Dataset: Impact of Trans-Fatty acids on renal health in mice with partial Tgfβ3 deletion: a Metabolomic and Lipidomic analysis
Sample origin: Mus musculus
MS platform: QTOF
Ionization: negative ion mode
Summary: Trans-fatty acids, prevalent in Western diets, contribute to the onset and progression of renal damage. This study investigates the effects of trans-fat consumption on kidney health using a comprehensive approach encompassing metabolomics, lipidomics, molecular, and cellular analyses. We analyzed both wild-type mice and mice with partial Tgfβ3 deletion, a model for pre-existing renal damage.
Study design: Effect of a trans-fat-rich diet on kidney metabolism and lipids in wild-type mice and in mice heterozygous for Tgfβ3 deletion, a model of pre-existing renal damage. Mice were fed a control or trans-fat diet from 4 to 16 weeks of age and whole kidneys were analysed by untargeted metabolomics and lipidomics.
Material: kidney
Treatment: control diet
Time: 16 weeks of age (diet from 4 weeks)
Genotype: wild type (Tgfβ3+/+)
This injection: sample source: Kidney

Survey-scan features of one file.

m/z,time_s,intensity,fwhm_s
1186.189,1203,1.8e3,153
330.954,1204,2.0e3,20
1174.166,1204,1.8e3,161
1094.929,1205,2.3e3,565
1202.185,1206,1.3e3,133
954.104,1206,1.2e3,65
243.890,1208,1.3e3,93
741.082,1208,1.1e3,35
281.984,1208,1.1e3,8
143.940,1208,1.0e3,9
670.030,1209,1.6e3,338
889.121,1209,1.2e3,349
467.917,1209,1.0e3,130
1088.159,1209,1.0e3,21
523.989,1210,1.4e3,205
151.896,1210,1.1e3,15
188.934,1213,1.2e3,44
904.113,1214,1.0e3,63
1188.171,1215,1.5e3,170
96.939,1215,1.0e3,16
444.018,1216,1.5e3,348
806.066,1216,1.1e3,117
188.947,1218,1.4e3,52
95.953,1218,1.1e3,22
221.025,1218,1.1e3,35
374.955,1219,3.1e3,184
815.101,1219,1.2e3,140
804.069,1220,1.4e3,280
656.032,1220,1.1e3,18
363.927,1220,1.0e3,113
740.081,1221,1.4e3,379
377.949,1221,1.1e3,53
176.909,1221,1.0e3,27
448.976,1222,1.4e3,235
330.953,1223,2.0e3,8
181.926,1224,2.1e3,368
467.917,1225,1.0e3,43
598.008,1226,1.3e3,248
371.004,1226,1.2e3,220
325.004,1228,1.1e3,23
258.916,1229,2.1e3,37
708.653,1229,1.1e3,11
1170.211,1230,1.3e3,135
146.923,1231,3.0e3,12
1177.160,1231,1.5e3,164
184.919,1231,1.2e3,19
1191.159,1231,1.2e3,151
370.003,1232,3.3e3,297
295.992,1232,2.3e3,298
1184.192,1233,1.9e3,175
307.968,1233,1.0e3,5
222.951,1234,1.1e3,15
1176.161,1235,2.0e3,167
1172.206,1235,1.2e3,127
340.985,1236,1.8e3,471
96.939,1236,1.1e3,13
376.950,1237,1.6e3,188
291.887,1238,1.0e3,12
178.978,1239,1.9e3,21
330.894,1239,1.1e3,56
308.863,1240,1.1e3,21
120.939,1240,1.0e3,8
1189.167,1241,1.4e3,157
240.061,1241,1.1e3,26
100.953,1243,3.4e3,21
222.980,1243,1.4e3,114
202.932,1243,1.3e3,109
421.842,1243,1.1e3,33
1201.187,1244,1.7e3,155
257.919,1244,1.3e3,28
339.869,1244,1.1e3,21
1190.161,1245,1.6e3,169
145.897,1245,1.4e3,340
744.049,1245,1.3e3,289
143.938,1245,1.2e3,16
1175.164,1247,1.7e3,171
122.976,1248,1.4e3,19
1187.189,1250,1.3e3,164
307.969,1251,1.1e3,27
336.870,1252,1.9e3,7
895.946,1252,1.1e3,89
341.109,1254,1.2e3,248
232.892,1255,1.1e3,14
722.668,1255,1.1e3,13
445.832,1255,1.1e3,12
540.820,1255,1.1e3,10
146.923,1256,3.5e3,11
272.866,1256,1.1e3,51
542.822,1256,1.1e3,36
176.909,1256,1.0e3,21
178.977,1257,1.9e3,10
117.936,1257,1.4e3,50
200.986,1257,1.1e3,30
191.953,1258,3.2e3,329
95.953,1258,1.1e3,30
355.986,1258,1.0e3,5
1199.189,1260,2.2e3,162
666.064,1260,1.5e3,295
175.873,1260,1.1e3,7
191.931,1261,1.4e3,86
390.875,1261,1.2e3,8
257.921,1262,1.1e3,10
185.925,1262,1.0e3,23
128.932,1263,1.1e3,10
1200.187,1264,2.2e3,161
293.878,1264,1.4e3,124
303.914,1264,1.0e3,13
1198.189,1265,2.1e3,168
180.916,1266,1.8e3,115
126.936,1266,1.5e3,23
150.915,1266,1.1e3,6
218.984,1267,1.3e3,83
326.876,1267,1.1e3,13
303.862,1269,1.1e3,37
296.991,1270,1.5e3,205
229.917,1270,1.1e3,26
741.081,1270,1.0e3,37
256.935,1271,2.0e3,275
100.953,1272,3.9e3,13
291.882,1273,1.2e3,48
88.945,1273,1.0e3,18
305.863,1274,1.6e3,14
1259.212,1274,1.5e3,169
231.930,1274,1.4e3,97
878.088,1274,1.3e3,272
880.085,1274,1.1e3,127
219.967,1275,2.6e3,451
252.996,1275,1.1e3,41
68.996,1275,1.1e3,19
1248.185,1276,1.4e3,136
1261.207,1276,1.1e3,97
204.890,1276,1.1e3,26
426.891,1277,1.3e3,293
162.933,1278,1.5e3,449
302.929,1278,1.3e3,37
250.984,1278,1.3e3,54
116.986,1278,1.2e3,10
1036.993,1278,1.1e3,91
307.968,1278,1.0e3,21
1246.222,1279,1.1e3,49
147.876,1281,1.1e3,14
1026.126,1281,1.0e3,10
147.965,1282,3.6e3,490
952.107,1282,1.2e3,231
746.045,1282,1.1e3,36
1260.209,1283,1.5e3,163
129.976,1283,1.2e3,38
768.708,1283,1.2e3,15
367.903,1283,1.1e3,23
178.951,1283,1.0e3,8
376.950,1284,1.3e3,18
880.085,1284,1.1e3,58
369.012,1284,1.0e3,11
1272.208,1287,1.6e3,162
122.976,1287,1.5e3,60
202.936,1287,1.5e3,39
390.876,1287,1.0e3,22
730.051,1288,1.4e3,261
806.066,1288,1.1e3,20
173.994,1288,1.1e3,6
393.895,1288,1.1e3,58
656.032,1288,1.0e3,55
303.916,1289,1.2e3,21
272.978,1289,1.1e3,22
201.894,1289,1.1e3,36
224.964,1289,1.1e3,14
308.905,1289,1.0e3,10
257.922,1290,1.6e3,17
334.866,1291,1.1e3,24
289.935,1291,1.0e3,34
325.905,1292,1.4e3,133
1262.192,1292,1.4e3,118
494.876,1292,1.3e3,376
292.890,1293,1.1e3,9
123.878,1294,1.2e3,212
672.025,1294,1.1e3,8
118.897,1295,1.2e3,37
476.830,1296,1.3e3,70
147.876,1296,1.2e3,20
86.976,1296,1.1e3,27
236.928,1296,1.1e3,11
126.936,1297,1.5e3,29
204.955,1297,1.2e3,20
276.899,1298,1.1e3,10
1263.187,1298,1.1e3,106
120.991,1299,1.2e3,17
120.939,1299,1.2e3,63
258.933,1300,2.0e3,169
916.506,1300,1.6e3,11
926.536,1300,1.5e3,9
902.530,1300,1.1e3,7
306.860,1301,2.1e3,154
912.557,1301,1.6e3,10
451.969,1301,1.3e3,194
550.798,1301,1.1e3,28
112.932,1301,1.1e3,17
174.997,1301,1.1e3,8
148.939,1301,1.0e3,13
250.983,1302,1.2e3,26
128.900,1302,1.1e3,6
452.791,1302,1.0e3,15
522.989,1302,1.0e3,9
540.817,1303,1.0e3,17
267.934,1303,1.0e3,38
745.045,1305,1.2e3,8
233.946,1305,1.1e3,13
523.989,1305,1.0e3,26
956.968,1305,1.0e3,42
151.893,1306,1.5e3,38
339.871,1306,1.4e3,9
726.098,1306,1.0e3,28
191.001,1308,1.3e3,96
1258.210,1309,1.5e3,157
326.877,1309,1.3e3,11
376.950,1309,1.2e3,64
200.986,1309,1.1e3,19
297.827,1309,1.0e3,9
363.926,1310,1.1e3,8
88.945,1310,1.1e3,12
157.931,1310,1.1e3,13
303.862,1310,1.1e3,14
180.915,1311,1.9e3,37
1273.208,1311,1.7e3,146
145.896,1311,1.5e3,95
439.815,1311,1.1e3,15
337.206,1311,1.0e3,7
96.939,1312,1.2e3,7
310.860,1312,1.1e3,99
505.802,1313,1.5e3,145
341.109,1313,1.2e3,17
480.814,1314,1.2e3,17
106.926,1315,1.2e3,23
1274.207,1316,1.7e3,157
291.885,1316,1.2e3,73
104.996,1316,1.1e3,22
309.858,1317,2.0e3,217
1264.181,1317,1.4e3,110
250.983,1317,1.0e3,20
144.870,1319,1.3e3,177
233.945,1319,1.3e3,6
1245.229,1319,1.0e3,32
344.857,1319,1.0e3,29
188.947,1321,1.7e3,148
302.928,1321,1.3e3,265
56.943,1321,1.2e3,6
618.777,1321,1.1e3,65
518.035,1321,1.0e3,9
339.874,1322,1.4e3,18
404.860,1322,1.3e3,114
303.862,1322,1.1e3,19
248.882,1323,1.3e3,105
303.913,1324,1.3e3,25
232.892,1324,1.3e3,64
437.814,1325,2.6e3,677
178.952,1325,1.3e3,35
86.976,1325,1.3e3,59
185.924,1326,1.1e3,45
121.029,1326,1.0e3,32
117.936,1327,1.5e3,112
116.986,1327,1.3e3,27
163.925,1328,2.5e3,485
342.852,1328,2.4e3,619
523.777,1328,1.9e3,697
255.941,1328,1.3e3,24
444.014,1328,1.2e3,47
321.893,1328,1.2e3,76
257.922,1329,1.5e3,47
421.841,1330,1.4e3,166
560.978,1330,1.1e3,7
200.987,1331,1.1e3,13
523.989,1331,1.1e3,21
154.899,1331,1.1e3,15
216.870,1332,1.4e3,665
204.890,1332,1.2e3,74
178.954,1332,1.1e3,10
451.969,1332,1.1e3,27
263.866,1333,3.8e3,702
455.790,1333,1.9e3,693
303.915,1333,1.1e3,9
800.117,1333,1.1e3,12
471.837,1333,1.1e3,24
188.987,1333,1.0e3,14
1065.992,1334,2.1e3,398
143.937,1334,2.0e3,94
281.951,1334,1.0e3,7
154.992,1335,1.3e3,39
68.996,1335,1.2e3,22
126.936,1336,1.2e3,38
339.871,1337,1.8e3,67
151.893,1337,1.4e3,45
814.100,1337,1.4e3,535
393.895,1337,1.2e3,61
221.024,1337,1.1e3,6
158.000,1338,3.2e3,193
672.955,1338,1.1e3,25
204.955,1338,1.1e3,11
105.014,1338,1.1e3,8
378.919,1338,1.0e3,29
722.952,1339,1.2e3,22
128.899,1339,1.1e3,17
326.878,1340,1.3e3,14
1324.199,1341,1.8e3,83
95.953,1341,1.6e3,80
1333.228,1341,1.2e3,27
591.765,1341,1.1e3,33
267.934,1341,1.0e3,16
682.057,1342,1.2e3,30
1323.202,1342,1.1e3,20
173.995,1342,1.0e3,6
726.098,1342,1.0e3,28
106.927,1343,1.2e3,7
257.920,1344,1.6e3,16
334.867,1344,1.3e3,110
148.939,1345,1.2e3,23
470.837,1345,1.2e3,13
303.882,1345,1.2e3,11
1325.198,1345,1.0e3,20
457.786,1346,1.4e3,442
276.895,1346,1.1e3,20
305.912,1346,1.0e3,9
254.986,1347,1.4e3,84
148.956,1347,1.1e3,18
128.932,1347,1.0e3,12
310.965,1348,1.9e3,121
272.979,1348,1.2e3,67
219.869,1348,1.1e3,14
444.009,1349,1.2e3,9
418.850,1349,1.1e3,6
61.989,1349,1.1e3,22
337.866,1350,2.1e3,503
122.976,1350,1.5e3,99
308.905,1350,1.1e3,15
105.014,1350,1.1e3,4
336.866,1351,3.7e3,182
453.789,1351,1.7e3,173
232.893,1351,1.2e3,35
321.892,1351,1.2e3,30
390.876,1352,1.2e3,59
574.972,1352,1.1e3,7
337.206,1352,1.0e3,9
120.991,1352,1.0e3,16
173.995,1352,1.0e3,4
1019.956,1353,1.5e3,391
404.855,1353,1.3e3,11
524.978,1353,1.2e3,58
386.983,1353,1.1e3,18
696.969,1353,1.0e3,43
1036.153,1353,1.0e3,18
248.963,1354,2.2e3,205
104.996,1355,1.2e3,29
371.003,1355,1.2e3,24
560.978,1355,1.1e3,35
305.862,1356,2.3e3,223
378.981,1356,1.2e3,21
128.899,1356,1.2e3,14
188.986,1356,1.1e3,17
952.106,1356,1.1e3,48
170.988,1357,2.0e3,142
258.981,1357,1.3e3,90
344.858,1357,1.2e3,18
174.908,1358,1.0e3,7
738.951,1358,1.0e3,53
191.931,1359,1.9e3,126
367.902,1359,1.2e3,94
276.897,1359,1.0e3,14
304.983,1360,1.3e3,66
231.930,1360,1.3e3,61
118.897,1360,1.2e3,59
248.883,1361,1.6e3,234
303.914,1361,1.4e3,38
171.875,1361,1.4e3,180
525.773,1361,1.4e3,205
224.989,1361,1.1e3,24
460.988,1361,1.1e3,39
225.916,1361,1.0e3,33
244.985,1362,3.4e3,97
626.970,1362,1.4e3,80
772.949,1362,1.2e3,73
552.794,1362,1.0e3,53
1332.230,1362,1.0e3,28
754.974,1362,1.0e3,51
218.985,1363,1.9e3,156
154.993,1363,1.1e3,31
233.945,1363,1.1e3,12
250.983,1363,1.1e3,34
495.972,1363,1.1e3,11
344.979,1364,1.3e3,62
106.927,1364,1.1e3,32
444.973,1365,3.2e3,130
676.967,1365,1.6e3,116
112.932,1365,1.4e3,96
290.927,1365,1.2e3,48
840.954,1365,1.2e3,92
219.869,1365,1.2e3,10
574.969,1365,1.2e3,18
404.857,1365,1.0e3,12
540.816,1365,1.0e3,12
492.970,1366,3.5e3,96
550.973,1366,2.0e3,133
790.957,1366,1.2e3,86
